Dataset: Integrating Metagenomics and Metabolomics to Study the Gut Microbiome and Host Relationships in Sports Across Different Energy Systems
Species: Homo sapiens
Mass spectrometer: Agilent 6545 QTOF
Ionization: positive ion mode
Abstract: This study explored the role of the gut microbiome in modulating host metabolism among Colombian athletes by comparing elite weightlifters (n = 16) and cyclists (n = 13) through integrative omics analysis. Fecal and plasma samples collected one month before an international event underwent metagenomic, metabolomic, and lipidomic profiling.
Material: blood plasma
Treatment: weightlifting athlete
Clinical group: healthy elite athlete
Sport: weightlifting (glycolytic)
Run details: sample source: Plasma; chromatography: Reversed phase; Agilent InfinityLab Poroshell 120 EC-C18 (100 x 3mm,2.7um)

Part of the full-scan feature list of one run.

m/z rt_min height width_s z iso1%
207.175 14.12 1.5e3 18 - -
449.363 14.13 6.4e3 6 1 42
702.539 14.13 3.9e3 9 1 56
415.321 14.13 3.2e3 3 - -
263.237 14.13 3.1e3 13 - -
299.259 14.15 3.2e3 4 - -
97.101 14.15 2.2e3 18 - -
577.408 14.15 2.1e3 12 - -
158.154 14.15 1.7e3 24 - -
719.573 14.15 1.6e3 13 - -
344.262 14.16 5.1e3 6 - -
403.358 14.16 3.8e3 5 - -
864.498 14.16 2.0e3 40 - -
479.371 14.16 1.8e3 5 - -
100.957 14.18 7.3e3 136 - -
251.047 14.18 4.2e3 4 - -
658.511 14.18 4.1e3 11 1 46
281.154 14.18 2.6e3 5 - -
574.396 14.18 2.4e3 8 - -
615.488 14.18 2.0e3 8 - -
468.383 14.18 1.9e3 14 - -
425.364 14.20 4.7e3 5 - -
575.395 14.20 2.6e3 8 - -
433.332 14.20 2.4e3 10 - -
549.411 14.20 1.6e3 7 - -
812.548 14.20 1.5e3 6 - -
585.374 14.20 1.5e3 15 - -
339.271 14.20 1.4e3 13 - -
222.113 14.20 1.3e3 14 - -
886.525 14.20 1.3e3 9 - -
346.010 14.20 1.3e3 17 - -
281.051 14.21 7.6e3 5 1 32
297.082 14.21 6.8e3 5 - -
335.295 14.21 5.5e3 8 - -
371.101 14.21 4.8e3 6 - -
225.043 14.21 4.3e3 9 - -
445.120 14.21 3.5e3 11 - -
521.420 14.21 3.0e3 5 - -
355.070 14.21 2.4e3 10 - -
352.340 14.21 2.3e3 54 - -
283.263 14.21 2.1e3 13 - -
834.651 14.21 1.9e3 13 - -
249.186 14.21 1.7e3 5 - -
501.394 14.23 8.0e3 4 - -
279.232 14.23 7.5e3 8 1 22
374.303 14.23 6.9e3 7 1 26
541.388 14.23 5.1e3 3 - -
502.397 14.23 4.9e3 4 - -
485.352 14.23 2.7e3 12 - -
352.357 14.23 2.0e3 18 - -
383.204 14.23 1.8e3 54 - -
530.367 14.23 1.5e3 10 - -
878.485 14.23 1.3e3 19 - -
504.344 14.23 1.3e3 14 - -
536.404 14.23 1.3e3 7 - -
614.484 14.25 4.5e3 9 - -
820.586 14.25 3.0e3 10 1 67
495.366 14.25 2.7e3 5 - -
87.937 14.25 2.2e3 53 - -
678.507 14.25 2.2e3 47 - -
235.206 14.25 1.4e3 13 - -
184.088 14.25 1.3e3 20 - -
400.249 14.26 4.5e3 5 - -
121.064 14.26 4.4e3 16 - -
85.942 14.26 4.3e3 139 - -
473.325 14.26 3.2e3 9 - -
230.248 14.26 1.3e3 20 - -
520.336 14.26 1.3e3 14 - -
570.458 14.28 4.4e3 10 1 45
57.935 14.28 4.0e3 111 - -
314.270 14.28 3.8e3 4 - -
132.102 14.28 1.9e3 32 - -
405.337 14.28 1.4e3 16 - -
415.358 14.28 1.3e3 19 - -
281.248 14.30 7.1e3 6 1 26
479.371 14.30 5.3e3 4 - -
848.594 14.30 2.6e3 6 - -
524.451 14.30 1.6e3 15 - -
579.424 14.30 1.6e3 9 - -
505.329 14.30 1.5e3 5 - -
122.054 14.30 1.5e3 18 - -
557.380 14.30 1.4e3 6 - -
509.381 14.31 7.2e3 5 1 33
403.358 14.31 6.6e3 6 1 25
387.312 14.31 4.5e3 5 - -
326.306 14.31 3.9e3 4 - -
313.275 14.31 2.7e3 4 - -
502.410 14.31 1.6e3 4 - -
309.204 14.31 1.6e3 24 - -
363.312 14.31 1.3e3 7 - -
834.481 14.31 1.3e3 8 - -
489.390 14.31 1.3e3 5 - -
526.432 14.33 5.5e3 9 1 28
105.034 14.33 1.6e3 13 - -
568.429 14.35 3.2e3 18 - -
920.454 14.35 2.4e3 56 - -
74.938 14.35 1.4e3 11 - -
904.478 14.36 6.6e3 60 - -
435.348 14.36 5.8e3 9 1 36
619.492 14.36 4.9e3 31 1 46
482.406 14.36 4.3e3 9 1 32
450.320 14.36 3.8e3 5 - -
562.424 14.36 3.4e3 7 1 45
428.338 14.36 2.6e3 9 - -
886.505 14.36 2.5e3 66 - -
548.523 14.36 2.2e3 20 - -
907.495 14.36 2.0e3 56 - -
579.498 14.36 1.9e3 25 - -
475.340 14.38 6.9e3 7 1 29
470.384 14.38 2.5e3 5 - -
129.018 14.38 2.0e3 50 - -
821.618 14.38 1.9e3 17 - -
555.367 14.38 1.7e3 6 - -
503.334 14.38 1.7e3 9 - -
829.554 14.38 1.5e3 13 - -
337.167 14.38 1.3e3 11 - -
163.148 14.38 1.3e3 8 - -
736.571 14.38 1.3e3 15 - -
777.526 14.38 1.3e3 15 - -
536.166 14.38 1.3e3 15 - -
461.324 14.40 4.3e3 7 - -
438.379 14.40 3.4e3 9 - -
633.470 14.40 2.0e3 4 - -
572.453 14.40 2.0e3 7 - -
807.635 14.40 1.9e3 23 - -
771.515 14.40 1.8e3 27 - -
115.964 14.40 1.5e3 22 - -
291.232 14.40 1.3e3 15 - -
337.201 14.41 4.7e3 4 - -
547.521 14.41 4.7e3 20 - -
326.163 14.41 4.0e3 4 - -
285.136 14.41 3.6e3 4 - -
755.579 14.41 3.6e3 20 - -
788.556 14.41 2.8e3 24 1 51
773.619 14.41 2.8e3 42 - -
798.631 14.41 2.8e3 11 - -
147.081 14.41 2.7e3 5 - -
587.513 14.41 2.5e3 20 - -
831.629 14.41 2.3e3 10 - -
569.431 14.41 2.2e3 15 - -
728.586 14.41 2.0e3 33 - -
778.570 14.41 1.7e3 17 - -
239.150 14.41 1.5e3 11 - -
295.228 14.41 1.3e3 15 - -
98.972 14.43 2.0e3 49 - -
772.513 14.43 1.7e3 8 - -
557.382 14.43 1.7e3 17 - -
121.040 14.43 1.5e3 17 - -
611.366 14.43 1.3e3 14 - -
467.374 14.45 8.3e3 5 1 36
420.216 14.45 5.9e3 4 - -
431.352 14.45 4.1e3 6 - -
930.493 14.45 3.2e3 60 - -
450.366 14.45 2.1e3 9 - -
921.455 14.45 1.9e3 54 1 89
889.528 14.45 1.8e3 106 - -
800.673 14.45 1.6e3 10 - -
833.642 14.45 1.4e3 8 - -
413.340 14.45 1.4e3 6 - -
400.247 14.45 1.3e3 6 - -
121.029 14.46 2.9e3 10 - -
883.497 14.46 2.6e3 59 - -
195.122 14.46 2.0e3 40 - -
800.545 14.46 1.7e3 12 - -
794.515 14.46 1.5e3 16 - -
740.558 14.46 1.3e3 22 - -
395.223 14.48 2.5e3 4 - -
62.929 14.48 2.0e3 41 - -
888.523 14.48 1.9e3 56 - -
177.112 14.48 1.9e3 23 - -
473.364 14.48 1.6e3 13 - -
568.478 14.48 1.6e3 15 - -
400.415 14.48 1.6e3 4 - -
561.413 14.48 1.6e3 9 - -
924.481 14.48 1.3e3 22 - -
716.517 14.49 5.4e3 6 1 46
594.486 14.49 2.4e3 103 - -
773.650 14.49 2.2e3 27 - -
812.549 14.49 2.0e3 11 - -
587.425 14.49 2.0e3 11 - -
911.517 14.49 1.8e3 13 - -
890.503 14.49 1.7e3 34 - -
857.586 14.49 1.7e3 9 - -
902.483 14.49 1.4e3 21 - -
153.128 14.51 5.8e3 4 - -
171.138 14.51 5.3e3 6 - -
135.117 14.51 3.4e3 8 - -
565.412 14.51 3.1e3 10 - -
886.515 14.51 2.2e3 8 - -
102.091 14.51 1.9e3 35 - -
256.264 14.53 7.1e3 5 - -
463.340 14.53 5.7e3 5 - -
423.348 14.53 4.2e3 4 - -
413.306 14.53 2.8e3 12 - -
441.358 14.53 2.6e3 5 - -
299.259 14.53 2.5e3 5 - -
405.337 14.53 2.5e3 9 - -
781.621 14.53 2.4e3 17 - -
431.316 14.53 1.8e3 7 - -
810.719 14.53 1.8e3 7 - -
282.280 14.53 1.3e3 8 - -
533.383 14.54 7.2e3 5 1 31
336.327 14.54 5.9e3 13 - -
471.309 14.54 2.1e3 13 - -
256.300 14.54 1.5e3 14 - -
590.451 14.54 1.3e3 18 - -
493.350 14.56 8.6e3 4 - -
453.358 14.56 6.1e3 8 - -
672.490 14.56 5.9e3 5 1 44
471.368 14.56 4.6e3 6 - -
905.482 14.56 4.5e3 59 - -
684.563 14.56 2.7e3 18 - -
719.569 14.56 2.6e3 12 - -
543.901 14.56 1.9e3 11 - -
163.075 14.56 1.9e3 45 - -
74.938 14.56 1.5e3 24 - -
477.393 14.56 1.4e3 8 - -
866.520 14.56 1.3e3 10 - -
552.403 14.58 4.2e3 6 1 57
820.584 14.58 3.1e3 23 - -
393.321 14.58 1.7e3 14 - -
764.599 14.58 1.7e3 8 - -
71.086 14.58 1.3e3 7 - -
507.366 14.59 5.7e3 7 1 28
507.272 14.59 4.4e3 4 - -
391.357 14.59 2.7e3 17 - -
429.337 14.59 1.4e3 12 - -
264.269 14.59 1.4e3 13 - -
297.241 14.59 1.3e3 8 - -
390.314 14.61 3.7e3 9 - -
417.337 14.61 3.7e3 13 - -
433.367 14.61 2.9e3 8 - -
412.296 14.61 1.8e3 7 - -
503.335 14.61 1.8e3 6 - -
122.054 14.61 1.6e3 14 - -
720.585 14.61 1.5e3 28 - -
121.072 14.61 1.5e3 9 - -
863.509 14.61 1.4e3 14 - -
451.377 14.61 1.3e3 7 - -
859.498 14.61 1.3e3 10 - -
435.347 14.63 6.9e3 10 1 33
577.407 14.63 3.7e3 6 - -
337.330 14.63 1.9e3 7 - -
407.352 14.63 1.8e3 15 - -
114.091 14.63 1.8e3 10 - -
720.554 14.63 1.6e3 15 - -
556.441 14.63 1.4e3 26 - -
948.474 14.63 1.4e3 17 - -
878.477 14.63 1.4e3 27 - -
628.464 14.64 7.2e3 6 1 51
493.389 14.64 4.3e3 6 - -
521.385 14.64 2.8e3 12 2 60
861.501 14.64 1.8e3 86 - -
519.405 14.66 4.8e3 6 - -
135.044 14.66 4.8e3 39 - -
559.398 14.66 3.5e3 6 - -
931.496 14.66 2.5e3 56 - -
896.453 14.66 2.1e3 39 - -
633.470 14.66 1.8e3 8 - -
538.418 14.66 1.8e3 10 - -
864.485 14.66 1.5e3 5 - -
335.295 14.66 1.5e3 16 - -
561.413 14.66 1.4e3 15 - -
865.518 14.66 1.4e3 24 - -
295.226 14.66 1.3e3 8 - -
161.096 14.68 5.4e3 4 - -
59.931 14.68 2.3e3 51 - -
821.588 14.68 2.3e3 28 - -
774.653 14.68 1.9e3 23 - -
922.465 14.68 1.6e3 13 - -
304.319 14.68 1.6e3 7 - -
777.469 14.68 1.5e3 6 - -
923.492 14.68 1.4e3 26 - -
531.365 14.69 6.0e3 5 - -
479.334 14.69 4.3e3 5 1 35
492.376 14.69 2.1e3 9 - -
499.374 14.69 2.0e3 6 - -
429.373 14.71 4.4e3 23 - -
478.354 14.71 1.8e3 23 - -
311.184 14.71 1.7e3 6 - -
892.515 14.71 1.3e3 8 - -
329.248 14.73 5.6e3 4 - -
798.614 14.73 3.6e3 7 - -
776.522 14.73 3.2e3 23 - -
778.569 14.73 2.3e3 6 - -
788.349 14.73 2.1e3 16 - -
755.608 14.73 1.8e3 10 - -
419.353 14.73 1.8e3 23 - -
323.259 14.73 1.5e3 4 - -
236.238 14.73 1.5e3 18 - -
468.382 14.73 1.4e3 8 - -
520.337 14.73 1.4e3 17 - -
664.459 14.73 1.4e3 11 - -
772.515 14.73 1.3e3 9 - -
313.148 14.74 3.7e3 4 - -
852.552 14.74 3.4e3 8 1 52
713.502 14.74 3.0e3 12 - -
753.563 14.74 2.1e3 33 - -
850.568 14.74 1.9e3 17 - -
836.670 14.74 1.9e3 22 - -
728.521 14.74 1.6e3 11 - -
736.571 14.74 1.4e3 7 - -
872.542 14.74 1.4e3 36 - -
797.452 14.76 3.9e3 34 1 64
746.569 14.76 3.5e3 16 - -
441.358 14.76 2.4e3 5 - -
789.560 14.76 2.0e3 22 - -
423.347 14.76 1.4e3 6 - -
640.537 14.78 3.3e3 13 - -
493.352 14.78 3.2e3 4 - -
471.368 14.78 2.7e3 4 - -
435.384 14.78 2.2e3 11 - -
105.034 14.78 1.8e3 21 - -
924.483 14.78 1.8e3 8 - -
503.410 14.79 4.7e3 5 1 36
543.400 14.79 3.4e3 8 - -
279.093 14.79 2.4e3 105 - -
855.465 14.79 2.0e3 73 - -
451.342 14.79 1.3e3 6 - -
465.218 14.81 4.9e3 5 - -
766.533 14.81 4.7e3 19 - -
421.368 14.81 2.5e3 7 - -
479.371 14.81 2.2e3 14 - -
57.070 14.81 2.0e3 25 - -
441.320 14.81 2.0e3 10 - -
69.070 14.81 2.0e3 9 - -
579.422 14.81 1.8e3 23 - -
589.447 14.81 1.6e3 7 - -
223.170 14.81 1.6e3 9 - -
777.525 14.81 1.5e3 21 - -
834.481 14.81 1.4e3 14 - -
706.539 14.82 7.3e3 78 1 50
116.972 14.82 3.7e3 33 - -
184.087 14.82 2.0e3 6 - -
71.086 14.82 2.0e3 11 - -
399.247 14.82 1.8e3 23 - -
541.386 14.82 1.4e3 5 - -
420.319 14.82 1.4e3 11 - -
177.127 14.82 1.3e3 7 - -
379.227 14.84 8.0e3 5 1 35
755.580 14.84 3.3e3 6 - -
773.621 14.84 2.7e3 19 - -
822.595 14.84 1.8e3 31 - -
799.603 14.84 1.7e3 44 - -
719.538 14.84 1.6e3 16 - -
904.525 14.84 1.5e3 13 - -
299.259 14.86 3.9e3 6 - -
487.400 14.86 3.7e3 4 - -
444.347 14.86 3.1e3 5 - -
97.102 14.86 2.7e3 9 - -
84.946 14.86 2.1e3 92 - -
864.488 14.86 1.9e3 13 - -
102.955 14.86 1.4e3 11 - -
250.087 14.87 6.5e3 5 - -
437.361 14.87 2.5e3 4 - -
720.585 14.87 2.2e3 13 - -
525.377 14.87 1.8e3 5 - -
924.292 14.87 1.4e3 14 - -
414.431 14.89 4.4e3 6 - -
574.385 14.89 3.1e3 7 - -
868.518 14.89 1.5e3 15 - -
470.422 14.89 1.4e3 9 - -
863.506 14.89 1.3e3 9 - -
368.463 14.91 7.9e3 6 - -
820.584 14.91 3.9e3 16 - -
536.468 14.91 3.9e3 5 - -
249.186 14.91 2.5e3 5 - -
499.374 14.91 2.2e3 8 - -
896.454 14.91 1.9e3 17 1 65
922.461 14.91 1.6e3 17 - -
161.133 14.91 1.6e3 10 - -
485.356 14.91 1.5e3 6 - -
777.571 14.91 1.4e3 15 - -
830.689 14.91 1.3e3 8 - -
473.363 14.92 3.2e3 12 - -
431.353 14.92 2.3e3 22 - -
885.500 14.92 2.2e3 89 - -
916.515 14.92 1.9e3 39 - -
751.575 14.92 1.3e3 10 - -
586.504 14.92 1.3e3 7 - -
596.510 14.94 3.8e3 15 - -
774.653 14.94 2.1e3 11 - -
305.249 14.96 8.6e3 4 - -
775.570 14.96 5.9e3 42 - -
775.602 14.96 3.4e3 73 - -
270.280 14.96 2.8e3 8 - -
513.356 14.96 2.5e3 26 - -
773.654 14.96 2.1e3 18 - -
743.621 14.96 1.8e3 9 - -
431.391 14.96 1.6e3 11 - -
393.322 14.96 1.4e3 11 - -
617.474 14.96 1.4e3 14 - -
824.613 14.97 2.2e3 31 - -
141.114 14.97 1.7e3 19 - -
933.510 14.97 1.4e3 9 - -
523.434 14.99 2.4e3 11 - -
924.483 14.99 2.3e3 11 - -
886.510 14.99 2.1e3 9 - -
800.540 14.99 1.8e3 28 - -
721.592 14.99 1.4e3 8 - -
